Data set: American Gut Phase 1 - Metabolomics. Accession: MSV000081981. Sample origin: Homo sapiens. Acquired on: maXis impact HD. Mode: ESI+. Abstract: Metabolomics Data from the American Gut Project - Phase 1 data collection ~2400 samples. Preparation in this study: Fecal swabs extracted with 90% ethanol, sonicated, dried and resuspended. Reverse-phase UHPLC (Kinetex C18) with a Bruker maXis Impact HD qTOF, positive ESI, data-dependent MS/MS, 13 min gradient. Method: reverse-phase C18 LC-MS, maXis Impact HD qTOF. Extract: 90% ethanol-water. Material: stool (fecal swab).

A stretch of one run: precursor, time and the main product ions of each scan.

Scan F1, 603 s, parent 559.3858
#m/z, Rel. Int.
269.0946, 100
311.2980, 85
556.4225, 83
281.7276, 75
541.4263, 73
452.3765, 71
557.4011, 67
87.0320, 58
101.0970, 56
533.4514, 56
119.0849, 54
511.3364, 52
87.0439, 50
178.1700, 50
250.0068, 50
413.3564, 50
516.3167, 50
543.5176, 50
124.0895, 48
494.6765, 48
556.3704, 44
83.0874, 42
383.3083, 42
162.1055, 40
557.4481, 40
474.0478, 37
515.3287, 37
557.5002, 37

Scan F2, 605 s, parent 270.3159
#m/z, Rel. Int.
270.3122, 100
125.0724, 9
203.0334, 8
230.1374, 7
85.1001, 6
176.0625, 6

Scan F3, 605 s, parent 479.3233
#m/z, Rel. Int.
479.3262, 100
98.9830, 17
459.2836, 11
460.3850, 9
267.1667, 8
145.1060, 7
211.0072, 6
311.1317, 6
400.3900, 6
476.4268, 6
421.2281, 5
440.3229, 5
268.1724, 4
477.3148, 4

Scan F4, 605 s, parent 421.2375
#m/z, Rel. Int.
146.9812, 100
388.0411, 67
419.3516, 64
89.0624, 59
321.1477, 57
256.2589, 43
385.1880, 39
208.0477, 38
221.0555, 38
243.1320, 36
418.4024, 34
224.1229, 33
164.9722, 31
328.9828, 31
379.3691, 31
303.2889, 30

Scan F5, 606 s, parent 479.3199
#m/z, Rel. Int.
479.3214, 100
98.9729, 13
311.1406, 12
437.3539, 12
179.1806, 10
349.7349, 8
477.2557, 8
477.3191, 7
477.4057, 7
429.4531, 7
367.3366, 7
322.1612, 6
446.3754, 5

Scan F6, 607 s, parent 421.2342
#m/z, Rel. Int.
421.2377, 100
368.0135, 13
419.2222, 13
121.1066, 13
321.8168, 12
295.2302, 11
419.2599, 10
119.0875, 10
406.2962, 9
405.3382, 9
227.1963, 8
294.2189, 8
419.2888, 7
340.9705, 7
221.0578, 6

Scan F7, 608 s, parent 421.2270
#m/z, Rel. Int.
421.2313, 100
241.2194, 10
377.3207, 10
149.1362, 9
171.1375, 9
321.2682, 8
216.1543, 8
276.7188, 8
205.1018, 8
419.2646, 8
160.2044, 7
195.1249, 7
109.0976, 7
133.0821, 7
308.2395, 7
135.1207, 6
283.2318, 6
419.2331, 6
405.3289, 6
146.9821, 6
187.1505, 6
223.1191, 6
301.1305, 6
85.1008, 5
382.9760, 5
418.3460, 5
419.3473, 5
403.3759, 5

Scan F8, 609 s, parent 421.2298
#m/z, Rel. Int.
421.2348, 100
146.9829, 33
195.1250, 21
221.0516, 14
405.3226, 14
321.1447, 12
89.0626, 11
294.2121, 11
283.8633, 11
135.0838, 9
255.1084, 8
261.2570, 8
393.2003, 8
392.2874, 7
405.3761, 7
323.1396, 7
226.9456, 7
337.2742, 7
221.1453, 6
318.2091, 6
380.1353, 6
416.7737, 6

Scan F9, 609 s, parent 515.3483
#m/z, Rel. Int.
512.4875, 100
89.0616, 66
513.5013, 66
256.2678, 63
512.4371, 63
133.0876, 61
470.3208, 61
495.3182, 54
512.3810, 54
509.0140, 49
147.0362, 41
253.1416, 41
283.2689, 39

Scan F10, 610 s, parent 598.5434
#m/z, Rel. Int.
595.4780, 100
538.5240, 55
151.0799, 51
239.2409, 47
591.3777, 45
249.1365, 44
161.1167, 43
124.1231, 41
296.2636, 41
164.1449, 40
581.4310, 36
133.0842, 35
449.3503, 35
266.2869, 31
271.2607, 31
527.3404, 31
99.0815, 29
111.1180, 29
198.9927, 29
263.2356, 29
481.2556, 29
470.2752, 28
539.5200, 28
574.9980, 28
211.1527, 27
176.8180, 24
241.1390, 24
561.4966, 24

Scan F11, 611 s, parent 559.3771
#m/z, Rel. Int.
559.3792, 100
87.0451, 16
557.3627, 16
556.4321, 10
556.4812, 10
124.0880, 9
557.4102, 9
261.1639, 9
464.0496, 8
81.0685, 8
515.3088, 7
280.1813, 6
511.3876, 6
533.3439, 6
118.0873, 6
147.0680, 6
271.1980, 6
270.2965, 5
519.2523, 5
358.0697, 5
491.1496, 5
554.3533, 5
516.3221, 5
137.1332, 4
229.1939, 4
253.2688, 4

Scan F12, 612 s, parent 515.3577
#m/z, Rel. Int.
515.3557, 100
513.3893, 13
274.2847, 8
88.0755, 8
512.3717, 8
469.3178, 7
319.3073, 7
457.2827, 6
147.0312, 6
228.2314, 5
409.1033, 5
513.5034, 5
474.2771, 5
345.3249, 4
498.4728, 4
512.4974, 4
512.4131, 4

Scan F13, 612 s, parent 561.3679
#m/z, Rel. Int.
559.3820, 100
559.5167, 54
515.3251, 19
558.5339, 15
258.1329, 14
165.1655, 13
273.2469, 13
97.1045, 12
185.1315, 12
491.4388, 12
192.1836, 12
517.3530, 11
559.4654, 11
87.0420, 10
412.2388, 10
541.3786, 10
558.3734, 9
150.0305, 9
543.3891, 9
557.5891, 9
557.6443, 9
282.2847, 8
293.2217, 8
516.3062, 7

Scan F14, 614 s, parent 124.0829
#m/z, Rel. Int.
124.0866, 100
83.0612, 2

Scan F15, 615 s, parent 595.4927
#m/z, Rel. Int.
595.4896, 100
539.5328, 4
133.0871, 4
161.0865, 4
235.1701, 4
283.2639, 4
578.5419, 4
173.1335, 3
520.5203, 3
111.1164, 3
101.0744, 3
177.1624, 3
183.2056, 3
272.2015, 3
551.3561, 3
548.9344, 3
89.0552, 3
255.2374, 3
576.5374, 3
194.9994, 3
593.4899, 3
245.1928, 2
270.1366, 2
299.3117, 2
580.5406, 2
591.5086, 2
592.4026, 2
249.1337, 2

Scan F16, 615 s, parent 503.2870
#m/z, Rel. Int.
503.2830, 100
457.2819, 23
501.3497, 22
501.3778, 17
410.3622, 12
311.2808, 10
416.2556, 10
273.1621, 9
483.3913, 8
283.2559, 8
87.0431, 7
143.1091, 7
281.8110, 7
501.4467, 7
277.2815, 6
333.2991, 6
221.1349, 6
343.1747, 6
383.3515, 6
500.4543, 6

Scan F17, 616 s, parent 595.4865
#m/z, Rel. Int.
595.4942, 100
593.4819, 23
538.5309, 8
177.1132, 6
401.7581, 5
311.2877, 4
593.3372, 4
473.6502, 4
513.3946, 4
580.5613, 4
183.1560, 4
574.5074, 4
593.2901, 4
117.0954, 3
508.5022, 3
536.5335, 3
133.0868, 3
466.2220, 3
592.5523, 3
293.2903, 3
352.2141, 3
508.7580, 3
592.3621, 3
357.1627, 3
399.2040, 3
574.5500, 3
157.1209, 3
282.2860, 3

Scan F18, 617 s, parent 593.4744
#m/z, Rel. Int.
593.4728, 100
283.2612, 32
284.2684, 10
590.5484, 8
591.3976, 8
591.3768, 7
582.3373, 7
591.6129, 7
95.0852, 7
591.2696, 6
255.2375, 5
591.5330, 5
428.3694, 4
281.2988, 4
227.2027, 4
239.1440, 4
284.3021, 4
534.5229, 4
590.9929, 3
327.3337, 3
572.3724, 3
520.5092, 3
165.0891, 3
538.5154, 3
590.4195, 3
81.0678, 2
398.9488, 2
164.0510, 2

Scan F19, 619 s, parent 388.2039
#m/z, Rel. Int.
341.1953, 100
386.2578, 54
169.1267, 44
273.0861, 44
369.3542, 41
144.0780, 37
172.1078, 35
388.2032, 29

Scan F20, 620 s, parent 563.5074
#m/z, Rel. Int.
561.3251, 100
265.2508, 19
97.1008, 15
560.3968, 15
515.3145, 12
561.2620, 11
283.2582, 8
459.3063, 7
560.5324, 6
266.2902, 6
270.2408, 6
545.4940, 6
95.0783, 6
232.1554, 6
115.0477, 5
155.1759, 5
153.1650, 5
133.0930, 5
263.2303, 5
225.1821, 5
327.1862, 5
550.9215, 5
123.0916, 5
157.1195, 5
203.1307, 5
219.2085, 5
280.2112, 5
282.2894, 5

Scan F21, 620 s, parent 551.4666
#m/z, Rel. Int.
551.4688, 100
534.5215, 16
256.2673, 13
268.2604, 10
241.2717, 9
254.2851, 9
101.0790, 8
284.2960, 8
133.0932, 8
417.2623, 7
296.3419, 7
422.3757, 7
315.1598, 7
548.6332, 6
134.9585, 6
197.1263, 6
303.3003, 6
548.9843, 6
298.3038, 6
93.0670, 5
516.8875, 5
481.2218, 5
535.5264, 5
251.1784, 5
311.1730, 5
415.0350, 5
185.1359, 5
285.2656, 5

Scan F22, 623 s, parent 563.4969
#m/z, Rel. Int.
561.3205, 100
560.3795, 17
133.0851, 12
561.4901, 10
561.2413, 10
515.3162, 9
560.5323, 9
264.2569, 8
283.2708, 7
263.2454, 6
188.0882, 6
311.2954, 6
560.3276, 6
293.2035, 6
195.0978, 6
247.1572, 5
292.2887, 5
543.4213, 5
137.1303, 5
127.1099, 5
559.3878, 5
117.0950, 5
309.3191, 5
501.5210, 5
143.1042, 4
165.1621, 4
415.2256, 4
545.4830, 4

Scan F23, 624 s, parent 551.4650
#m/z, Rel. Int.
551.4679, 100
536.5419, 53
534.5278, 36
284.2900, 27
268.2654, 21
256.2622, 17
87.0421, 17
270.2737, 17
298.3090, 16
549.3581, 16
548.3597, 12
97.1036, 10
133.0826, 10
153.1384, 9
495.2518, 9
460.3802, 8
471.3274, 8
299.3141, 8
513.3988, 8
159.9814, 7
227.2004, 7
286.8868, 7
549.5100, 7
298.3451, 7
314.3016, 7
532.5372, 6
303.2722, 6
514.2811, 6

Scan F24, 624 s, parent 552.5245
#m/z, Rel. Int.
550.6329, 100
284.2981, 82
534.5276, 75
536.5405, 73
298.3152, 43
537.5433, 30
266.2869, 29
87.0457, 28
535.5279, 27
280.3030, 26
120.1123, 23
254.2856, 18
327.2073, 18
173.1206, 18
536.1310, 17
89.0589, 15
115.1151, 15
258.2311, 15
493.3125, 15
93.9201, 14
221.1413, 14
459.8350, 13
101.0683, 13
145.0842, 13
296.2907, 13
171.1152, 12
177.1132, 12
516.4732, 12

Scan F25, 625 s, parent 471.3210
#m/z, Rel. Int.
371.1689, 100
469.3894, 80
133.0846, 72
468.4193, 70
385.2156, 60
451.3624, 55
379.3041, 52
400.9553, 52
452.3248, 45

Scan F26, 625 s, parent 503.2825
#m/z, Rel. Int.
503.2785, 100
457.2798, 16
501.3825, 14
338.0463, 11
458.2961, 10
399.2359, 9
87.0403, 7
91.0229, 6
187.1450, 6
500.3330, 6
412.8095, 5
193.1979, 5
294.8202, 5
365.0131, 5
177.1056, 4
460.9607, 4
412.1607, 3

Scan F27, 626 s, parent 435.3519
#m/z, Rel. Int.
98.9847, 100
178.1147, 12
311.2956, 10
419.3728, 8
227.1988, 8
433.2904, 8
365.3074, 7
309.1376, 7
416.2610, 7
329.1983, 5
267.1733, 5

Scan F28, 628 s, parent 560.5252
#m/z, Rel. Int.
560.5243, 100
515.3216, 50
558.2719, 27
411.2782, 22
558.3943, 21
545.5199, 17
516.3277, 17
557.3366, 16
215.1586, 14
237.1581, 13
457.2657, 13
515.2853, 13
263.2297, 13
547.3060, 12
557.4374, 12
87.0419, 12
205.1320, 12
283.2809, 12
541.4161, 12
419.7741, 11
135.1181, 10
513.3322, 10
536.8752, 10
183.0599, 10
193.1913, 10
256.8816, 10
267.2702, 9
338.0925, 9

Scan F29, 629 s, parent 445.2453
#m/z, Rel. Int.
443.3144, 100
426.3187, 83
231.1429, 59
149.1326, 53
442.2824, 53
443.2454, 51
399.2415, 49
400.2230, 49
442.3170, 42
87.0448, 36
180.1002, 34
281.1641, 34
440.4901, 27
442.4295, 27

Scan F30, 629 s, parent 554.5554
#m/z, Rel. Int.
554.5537, 100
536.5395, 76
298.3109, 37
256.2686, 26
551.6304, 26
87.0457, 25
284.2989, 25
537.5393, 24
270.2785, 20
534.5323, 20
266.2851, 19
83.0857, 16
538.5612, 16
261.1622, 15
89.0565, 14
302.3125, 14
359.2046, 13
299.3155, 13
280.3084, 12
515.1150, 12
552.5333, 11
109.0967, 11
327.1397, 9
178.1108, 8
145.0854, 8
281.2383, 8
539.5569, 8
254.2426, 8

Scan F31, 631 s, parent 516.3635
#m/z, Rel. Int.
516.3597, 100
476.9984, 32
284.9677, 29
512.1050, 20
469.2999, 19
474.2719, 18
290.1460, 16
386.8122, 16
481.0208, 15
513.6006, 15
514.5031, 15
